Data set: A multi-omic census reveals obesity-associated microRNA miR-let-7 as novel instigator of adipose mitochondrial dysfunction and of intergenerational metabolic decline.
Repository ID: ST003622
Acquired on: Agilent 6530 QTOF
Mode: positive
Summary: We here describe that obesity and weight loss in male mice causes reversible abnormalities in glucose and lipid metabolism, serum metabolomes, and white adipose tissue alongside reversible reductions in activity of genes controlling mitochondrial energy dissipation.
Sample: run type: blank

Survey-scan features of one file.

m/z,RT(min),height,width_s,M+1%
486.194,8.09,7.7e2,10,-
997.693,8.10,1.4e3,4,-
473.321,8.10,8.1e2,4,-
331.209,8.10,1.2e3,7,-
570.450,8.11,8.4e2,7,-
944.994,8.11,1.2e3,18,-
159.025,8.11,1.1e3,8,-
551.634,8.11,9.3e2,8,-
162.908,8.11,7.6e2,2,-
271.150,8.12,9.9e2,2,-
216.925,8.12,9.8e2,2,-
368.424,8.12,8.1e2,11,-
487.178,8.13,9.9e2,7,-
399.304,8.14,1.7e3,4,-
550.627,8.14,2.2e3,9,-
509.284,8.15,1.5e3,6,-
427.250,8.15,2.7e3,7,-
998.710,8.15,1.2e3,2,-
969.736,8.15,1.0e3,5,59
405.296,8.15,8.6e2,3,-
216.922,8.16,1.3e3,4,-
136.051,8.16,1.1e3,12,-
941.712,8.16,8.3e2,4,90
498.902,8.16,3.3e3,5,15
485.192,8.16,2.8e3,27,-
702.864,8.16,2.2e3,4,-
273.169,8.16,1.5e3,9,-
906.826,8.16,1.4e3,4,-
974.813,8.16,1.2e3,2,-
393.293,8.16,9.6e2,2,-
566.888,8.17,3.1e3,5,-
770.850,8.17,2.2e3,4,-
838.839,8.17,1.5e3,4,-
941.701,8.17,9.9e2,5,-
663.452,8.17,9.8e2,21,-
444.320,8.17,7.7e2,5,-
294.941,8.17,2.9e3,4,-
634.875,8.17,2.6e3,4,-
997.697,8.17,2.0e3,4,53
413.264,8.17,1.3e3,3,-
135.002,8.17,1.3e3,3,-
614.479,8.17,1.1e3,4,-
983.718,8.17,1.1e3,4,-
457.158,8.17,9.5e2,10,-
771.494,8.17,7.9e2,2,-
270.980,8.17,7.8e2,5,-
525.283,8.17,7.6e2,5,-
658.512,8.17,7.6e2,4,-
331.099,8.18,1.2e3,2,-
383.203,8.18,1.2e3,13,-
583.877,8.18,1.1e3,5,-
486.193,8.18,8.8e2,4,-
243.135,8.18,8.4e2,3,-
716.116,8.18,8.4e2,8,-
305.160,8.19,1.8e3,4,-
379.918,8.19,1.7e3,2,-
515.890,8.19,1.6e3,2,-
311.927,8.19,1.4e3,3,-
349.184,8.19,1.3e3,5,-
619.434,8.19,1.2e3,3,-
455.307,8.19,3.1e3,11,35
873.623,8.19,1.1e3,8,77
341.266,8.19,1.0e3,4,-
663.464,8.19,9.5e2,5,-
481.882,8.20,1.6e3,2,-
385.180,8.20,1.5e3,6,-
393.296,8.20,1.5e3,1,-
464.898,8.20,1.3e3,2,-
385.292,8.20,1.1e3,4,-
443.314,8.20,3.6e3,5,-
413.898,8.20,2.3e3,2,-
173.078,8.20,2.1e3,4,-
351.904,8.20,1.4e3,1,-
266.927,8.20,1.3e3,2,-
771.481,8.20,1.1e3,5,-
181.950,8.21,3.0e3,3,-
430.888,8.21,2.9e3,1,-
515.863,8.21,2.4e3,1,-
328.918,8.21,2.3e3,2,-
575.408,8.21,2.0e3,4,38
498.872,8.21,1.9e3,1,-
683.425,8.21,8.9e2,7,-
815.514,8.21,7.9e2,6,-
639.399,8.21,7.7e2,5,-
247.883,8.21,2.6e3,1,-
455.303,8.21,2.3e3,2,-
531.384,8.21,2.2e3,4,35
158.151,8.21,1.4e3,2,-
727.462,8.21,9.9e2,6,-
165.924,8.22,3.0e3,2,-
309.131,8.22,1.2e3,6,-
64.977,8.22,1.0e3,3,-
356.280,8.22,9.9e2,5,-
487.356,8.22,3.4e3,3,26
427.244,8.22,2.7e3,2,25
233.910,8.22,2.0e3,2,-
105.042,8.22,1.4e3,4,-
487.170,8.22,1.1e3,2,-
485.186,8.23,2.4e3,2,-
101.070,8.23,9.5e2,2,-
983.714,8.23,8.7e2,3,-
218.919,8.23,3.4e3,1,-
901.421,8.23,3.0e3,2,-
284.908,8.23,1.8e3,2,-
194.118,8.24,3.2e3,4,23
420.881,8.24,3.1e3,2,-
352.895,8.24,3.0e3,2,-
488.871,8.24,2.8e3,1,-
515.085,8.24,2.8e3,2,-
135.002,8.24,2.3e3,2,-
583.074,8.24,2.0e3,1,-
118.122,8.24,1.9e3,2,-
896.798,8.24,1.5e3,2,-
997.685,8.24,1.5e3,3,92
422.882,8.24,1.3e3,2,-
490.869,8.24,8.9e2,1,-
898.795,8.24,8.2e2,1,-
104.107,8.25,3.4e3,3,-
760.816,8.25,1.7e3,2,-
828.804,8.25,1.6e3,2,-
964.781,8.25,1.2e3,3,-
270.978,8.25,9.9e2,3,-
515.888,8.25,9.5e2,2,-
132.002,8.25,9.4e2,4,-
547.091,8.25,1.5e3,2,-
615.079,8.25,1.4e3,2,-
997.693,8.25,1.3e3,67,-
828.817,8.25,1.1e3,3,-
1032.779,8.25,9.4e2,3,-
447.903,8.25,8.4e2,3,-
227.954,8.26,2.6e3,6,27
751.053,8.26,8.0e2,2,-
607.267,8.26,1.1e3,2,-
1008.810,8.26,1.0e3,3,-
609.281,8.27,1.6e3,3,55
907.824,8.27,1.3e3,4,52
940.822,8.27,1.1e3,3,-
355.153,8.27,3.3e3,2,18
650.848,8.27,1.5e3,8,-
491.125,8.27,1.3e3,1,-
872.829,8.27,9.0e2,4,-
559.112,8.27,8.3e2,2,-
135.005,8.27,7.9e2,4,-
378.901,8.28,2.3e3,7,-
514.874,8.28,1.9e3,7,-
901.041,8.28,1.3e3,4,-
990.786,8.28,1.3e3,5,-
629.096,8.28,3.5e3,4,26
697.084,8.28,2.9e3,3,33
446.889,8.28,2.8e3,7,-
765.071,8.28,2.1e3,3,32
833.059,8.28,2.1e3,4,27
969.031,8.28,1.3e3,4,-
759.285,8.28,8.3e2,2,-
174.937,8.28,8.1e2,7,-
501.164,8.28,8.0e2,5,-
577.090,8.28,7.7e2,3,-
718.837,8.29,1.6e3,8,-
922.798,8.29,1.3e3,11,-
854.812,8.29,1.3e3,5,-
582.863,8.30,1.8e3,7,-
443.321,8.30,1.7e3,3,-
310.912,8.30,1.7e3,7,-
786.824,8.30,1.1e3,8,-
459.279,8.30,1.1e3,7,-
482.401,8.30,1.0e3,6,-
1037.019,8.30,1.0e3,4,-
526.427,8.30,9.2e2,3,-
394.349,8.30,1.2e3,4,-
149.128,8.31,2.7e3,6,-
999.694,8.31,7.6e2,17,-
467.172,8.31,1.5e3,1,-
426.306,8.31,1.1e3,4,-
915.418,8.31,1.0e3,6,-
391.288,8.31,1.0e3,3,-
685.207,8.31,9.4e2,3,-
339.157,8.32,2.4e3,2,-
273.168,8.32,2.9e3,4,-
924.012,8.32,1.4e3,6,-
106.951,8.32,1.3e3,8,-
438.375,8.32,1.2e3,10,-
118.123,8.32,1.1e3,3,-
779.083,8.32,9.0e2,3,-
471.276,8.32,8.3e2,2,-
475.133,8.32,7.8e2,2,-
507.139,8.33,2.9e3,3,-
575.122,8.33,2.1e3,3,-
336.306,8.33,1.9e3,4,-
711.100,8.33,1.4e3,3,-
178.123,8.33,1.3e3,5,-
106.086,8.33,1.2e3,4,-
171.069,8.33,1.2e3,3,-
387.141,8.33,1.1e3,2,-
416.272,8.33,1.0e3,3,-
172.097,8.33,1.0e3,4,-
501.370,8.33,9.7e2,6,-
545.398,8.33,8.9e2,5,-
847.074,8.33,8.2e2,3,-
251.184,8.33,7.7e2,4,-
336.310,8.33,1.8e3,2,-
